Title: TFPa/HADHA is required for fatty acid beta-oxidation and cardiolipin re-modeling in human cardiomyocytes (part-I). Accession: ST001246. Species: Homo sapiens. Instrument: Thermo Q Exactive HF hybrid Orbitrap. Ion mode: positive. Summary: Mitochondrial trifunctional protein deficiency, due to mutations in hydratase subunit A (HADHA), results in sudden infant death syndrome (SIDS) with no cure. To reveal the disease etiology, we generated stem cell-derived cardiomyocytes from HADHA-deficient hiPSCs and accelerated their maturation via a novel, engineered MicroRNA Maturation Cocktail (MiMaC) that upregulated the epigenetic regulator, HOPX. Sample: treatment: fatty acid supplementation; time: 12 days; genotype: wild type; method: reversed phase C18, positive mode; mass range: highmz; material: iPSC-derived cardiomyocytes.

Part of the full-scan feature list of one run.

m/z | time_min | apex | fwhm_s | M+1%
1904.3853 | 5.75 | 1.4e5 | 5 | 77
1922.4079 | 5.75 | 1.3e5 | 5 | -
1549.0776 | 5.75 | 1.3e5 | 3 | 80
1915.8838 | 5.75 | 1.2e5 | 3 | -
1531.6089 | 5.75 | 1.1e5 | 7 | 79
1938.9124 | 5.75 | 1.1e5 | 4 | 72
1920.8994 | 5.75 | 1.1e5 | 5 | -
1955.3829 | 5.75 | 1.0e5 | 3 | -
1939.3905 | 5.75 | 9.9e4 | 2 | 115
1538.5824 | 5.75 | 9.7e4 | 3 | 85
1650.2396 | 5.75 | 9.7e4 | 6 | 158
1945.9141 | 5.75 | 9.5e4 | 4 | -
1936.3871 | 5.75 | 9.5e4 | 4 | 122
1947.3916 | 5.75 | 9.4e4 | 5 | 113
1955.9021 | 5.75 | 9.0e4 | 4 | 75
1885.3984 | 5.75 | 7.7e4 | 7 | -
1571.6239 | 5.75 | 7.4e4 | 5 | 68
1655.1957 | 5.75 | 7.3e4 | 3 | -
1543.6117 | 5.75 | 6.9e4 | 4 | -
1565.6216 | 5.75 | 6.8e4 | 7 | -
1959.3860 | 5.75 | 6.5e4 | 5 | 122
1521.6249 | 5.75 | 6.5e4 | 4 | -
1953.8881 | 5.75 | 6.5e4 | 5 | -
1498.3784 | 5.75 | 5.5e4 | 4 | -
1977.3814 | 5.75 | 5.5e4 | 3 | -
1529.6266 | 5.75 | 4.9e4 | 2 | -
1582.6001 | 5.75 | 4.9e4 | 3 | -
1833.2907 | 5.75 | 4.0e4 | 2 | -
1616.1145 | 5.76 | 3.5e5 | 4 | 109
1684.1791 | 5.76 | 1.7e5 | 5 | -
1524.6123 | 5.76 | 1.3e5 | 4 | -
1686.1827 | 5.76 | 8.0e4 | 4 | -
1567.6208 | 5.76 | 7.9e4 | 2 | -
1947.8787 | 5.76 | 7.6e4 | 4 | 140
1958.8926 | 5.76 | 7.2e4 | 5 | 97
1966.3843 | 5.76 | 6.5e4 | 7 | 130
1561.6240 | 5.76 | 6.1e4 | 4 | -
1558.6035 | 5.76 | 4.9e4 | 6 | -
1554.6189 | 5.76 | 4.6e4 | 4 | -
1575.5943 | 5.76 | 4.4e4 | 4 | -
1552.0995 | 5.77 | 3.2e5 | 4 | 102
1568.1261 | 5.77 | 2.8e5 | 5 | -
1613.1717 | 5.77 | 2.4e5 | 4 | -
1638.0924 | 5.77 | 1.2e5 | 3 | 113
1608.1213 | 5.77 | 1.1e5 | 4 | 99
1508.1946 | 5.77 | 8.5e4 | 2 | -
1967.8826 | 5.77 | 8.0e4 | 3 | 59
1978.8871 | 5.77 | 7.2e4 | 5 | 74
1952.3994 | 5.77 | 6.8e4 | 4 | -
1569.6279 | 5.77 | 6.8e4 | 4 | -
1963.9041 | 5.77 | 6.7e4 | 4 | -
1581.6324 | 5.77 | 5.4e4 | 4 | -
1970.3944 | 5.77 | 5.0e4 | 5 | 139
1957.4026 | 5.78 | 7.1e4 | 5 | -
1564.6233 | 5.78 | 6.8e4 | 5 | -
1583.6157 | 5.78 | 6.2e4 | 2 | 96
1945.8820 | 5.78 | 5.8e4 | 4 | -
1542.6015 | 5.78 | 5.8e4 | 8 | -
1980.3890 | 5.78 | 4.6e4 | 4 | 120
1972.3758 | 5.78 | 4.2e4 | 2 | 143
1661.0731 | 5.78 | 3.8e4 | 3 | -
1971.4107 | 5.78 | 5.0e4 | 4 | 140
1537.6292 | 5.78 | 4.9e4 | 2 | -
1982.9036 | 5.78 | 4.4e4 | 3 | 117
1962.9005 | 5.78 | 4.4e4 | 6 | -
1972.9062 | 5.78 | 3.8e4 | 3 | 117
1570.1426 | 5.79 | 3.5e5 | 9 | 84
1422.1283 | 5.79 | 3.3e5 | 2 | 85
1556.1327 | 5.79 | 3.2e5 | 3 | 119
1519.2151 | 5.79 | 2.9e5 | 6 | 20
1612.1655 | 5.79 | 2.6e5 | 5 | -
1642.1410 | 5.79 | 1.9e5 | 3 | 90
1444.1104 | 5.79 | 1.7e5 | 2 | 80
1685.1788 | 5.79 | 1.6e5 | 4 | -
1578.1159 | 5.79 | 1.5e5 | 3 | 112
1593.1288 | 5.79 | 1.2e5 | 2 | -
1559.1207 | 5.79 | 1.1e5 | 4 | 136
1574.0876 | 5.79 | 1.1e5 | 3 | 103
1632.1355 | 5.79 | 1.1e5 | 5 | 90
1307.8165 | 5.79 | 1.0e5 | 4 | 76
1488.1428 | 5.79 | 1.0e5 | 3 | -
1664.1219 | 5.79 | 9.9e4 | 2 | 93
1962.4113 | 5.79 | 6.8e4 | 7 | -
1605.1273 | 5.79 | 6.3e4 | 2 | -
1585.6252 | 5.79 | 6.2e4 | 4 | -
1967.9090 | 5.79 | 6.2e4 | 2 | -
1972.8835 | 5.79 | 6.2e4 | 3 | 72
1383.8502 | 5.79 | 6.1e4 | 3 | -
1979.4017 | 5.79 | 6.1e4 | 4 | -
1706.1579 | 5.79 | 5.8e4 | 4 | 89
1991.8894 | 5.79 | 5.6e4 | 4 | -
1593.6127 | 5.79 | 5.5e4 | 3 | -
1989.3889 | 5.79 | 5.5e4 | 2 | -
1952.8901 | 5.79 | 5.4e4 | 5 | 118
1289.8457 | 5.79 | 5.2e4 | 3 | -
1654.1084 | 5.79 | 5.2e4 | 3 | 87
1950.4084 | 5.79 | 5.2e4 | 4 | 138
1578.6341 | 5.79 | 5.2e4 | 4 | -
1570.6284 | 5.79 | 5.0e4 | 3 | -
1559.5983 | 5.79 | 4.9e4 | 4 | 116
1986.8921 | 5.79 | 4.7e4 | 3 | 114
1590.6137 | 5.79 | 4.4e4 | 3 | 124
1595.6181 | 5.79 | 4.3e4 | 3 | -
1603.6202 | 5.79 | 4.3e4 | 3 | -
1605.6273 | 5.79 | 4.2e4 | 3 | -
1562.6420 | 5.79 | 4.2e4 | 7 | -
1994.3901 | 5.79 | 4.1e4 | 4 | -
1600.6061 | 5.79 | 4.0e4 | 3 | 170
1608.6131 | 5.79 | 3.9e4 | 3 | 107
1615.6207 | 5.79 | 3.8e4 | 2 | 96
1998.8774 | 5.79 | 3.6e4 | 4 | -
1480.1763 | 5.79 | 3.6e4 | 2 | -
1612.6264 | 5.79 | 3.6e4 | 3 | -
1630.1073 | 5.79 | 3.6e4 | 4 | -
1677.0929 | 5.79 | 3.5e4 | 2 | -
1600.0931 | 5.80 | 6.6e4 | 4 | 104
1993.8960 | 5.80 | 5.2e4 | 4 | 73
1311.8317 | 5.80 | 4.2e4 | 2 | -
1662.0830 | 5.80 | 4.0e4 | 3 | -
1975.8742 | 5.80 | 3.9e4 | 5 | 131
1420.0815 | 5.80 | 3.7e4 | 3 | 115
1638.1907 | 5.80 | 6.8e4 | 3 | 129
1564.0670 | 5.80 | 5.1e4 | 2 | -
1605.1094 | 5.80 | 4.5e4 | 3 | -
1987.3866 | 5.80 | 4.1e4 | 3 | -
1546.6335 | 5.80 | 3.5e4 | 2 | -
1533.1321 | 5.80 | 3.2e5 | 5 | 65
1598.1805 | 5.80 | 1.8e5 | 3 | -
1634.2462 | 5.80 | 1.6e5 | 3 | 106
1555.1149 | 5.80 | 1.6e5 | 5 | -
1610.2382 | 5.80 | 1.4e5 | 3 | -
1619.1388 | 5.80 | 1.4e5 | 6 | -
1352.0470 | 5.80 | 1.1e5 | 3 | 85
1540.0743 | 5.80 | 9.7e4 | 4 | 88
1592.1238 | 5.80 | 8.3e4 | 2 | -
1386.1253 | 5.80 | 7.7e4 | 3 | 85
1467.0809 | 5.80 | 7.5e4 | 3 | -
1641.1192 | 5.80 | 7.0e4 | 4 | -
1333.8345 | 5.80 | 6.7e4 | 4 | 71
1587.6154 | 5.80 | 5.4e4 | 3 | -
1977.9114 | 5.80 | 5.2e4 | 2 | -
1985.3892 | 5.80 | 4.6e4 | 2 | -
1384.8514 | 5.80 | 4.4e4 | 3 | -
1947.9152 | 5.80 | 4.3e4 | 3 | -
1660.1887 | 5.80 | 4.2e4 | 2 | 102
1985.8891 | 5.80 | 4.2e4 | 4 | -
1582.6315 | 5.80 | 4.0e4 | 2 | -
1290.8501 | 5.80 | 3.5e4 | 3 | -
1374.0300 | 5.80 | 3.5e4 | 2 | 102
1946.8826 | 5.81 | 4.2e4 | 2 | -
1606.6137 | 5.81 | 4.0e4 | 4 | -
1602.0894 | 5.81 | 4.2e4 | 2 | -
1459.0794 | 5.82 | 5.4e4 | 1 | -
1599.1745 | 5.82 | 5.4e4 | 3 | -
1250.0378 | 5.82 | 4.6e4 | 3 | -
1474.0529 | 5.82 | 5.7e4 | 2 | 93
1441.0166 | 5.82 | 5.0e4 | 3 | 75
1950.3760 | 5.82 | 3.9e4 | 2 | 110
1945.3763 | 5.82 | 3.9e4 | 2 | -
1346.1306 | 5.83 | 2.5e5 | 3 | 82
1325.9024 | 5.83 | 2.1e5 | 3 | 100
1370.9597 | 5.83 | 1.9e5 | 2 | 93
1347.8821 | 5.83 | 1.6e5 | 2 | 91
1344.1180 | 5.83 | 1.3e5 | 3 | 83
1570.2421 | 5.83 | 1.2e5 | 2 | -
1417.0152 | 5.83 | 1.0e5 | 4 | 71
1471.1260 | 5.83 | 9.3e4 | 4 | -
1640.1061 | 5.83 | 8.6e4 | 5 | -
1413.0046 | 5.83 | 8.2e4 | 2 | 119
1334.0942 | 5.83 | 6.9e4 | 3 | 90
1516.0931 | 5.83 | 6.3e4 | 2 | 104
1338.9755 | 5.83 | 6.3e4 | 2 | 96
1528.1922 | 5.83 | 5.4e4 | 3 | -
1928.8931 | 5.83 | 5.1e4 | 5 | -
1328.0842 | 5.83 | 4.9e4 | 3 | 66
1306.1009 | 5.83 | 4.9e4 | 2 | 65
1619.2521 | 5.83 | 4.8e4 | 2 | -
1556.1981 | 5.83 | 4.6e4 | 1 | 104
1953.3794 | 5.83 | 4.5e4 | 1 | -
1294.0987 | 5.83 | 4.3e4 | 3 | -
1953.8712 | 5.83 | 4.2e4 | 2 | -
1976.8767 | 5.83 | 4.0e4 | 2 | -
1301.9415 | 5.83 | 3.9e4 | 1 | 82
1438.9968 | 5.83 | 3.7e4 | 1 | -
1589.6142 | 5.83 | 3.6e4 | 5 | -
1499.0594 | 5.83 | 6.7e4 | 2 | -
1590.0785 | 5.83 | 5.9e4 | 3 | -
1224.9630 | 5.83 | 5.1e4 | 2 | -
1251.0423 | 5.83 | 4.4e4 | 2 | -
1962.8775 | 5.83 | 4.0e4 | 2 | -
1500.0691 | 5.84 | 1.3e5 | 3 | -
1566.0986 | 5.84 | 1.3e5 | 3 | 116
1400.0505 | 5.84 | 1.3e5 | 2 | 80
1327.9064 | 5.84 | 1.1e5 | 2 | -
1588.0617 | 5.84 | 7.1e4 | 3 | 89
1967.3767 | 5.84 | 5.4e4 | 3 | -
1423.0285 | 5.84 | 5.4e4 | 2 | -
1490.0576 | 5.84 | 5.0e4 | 3 | -
1460.0795 | 5.84 | 4.9e4 | 3 | -
1938.8653 | 5.84 | 4.7e4 | 1 | -
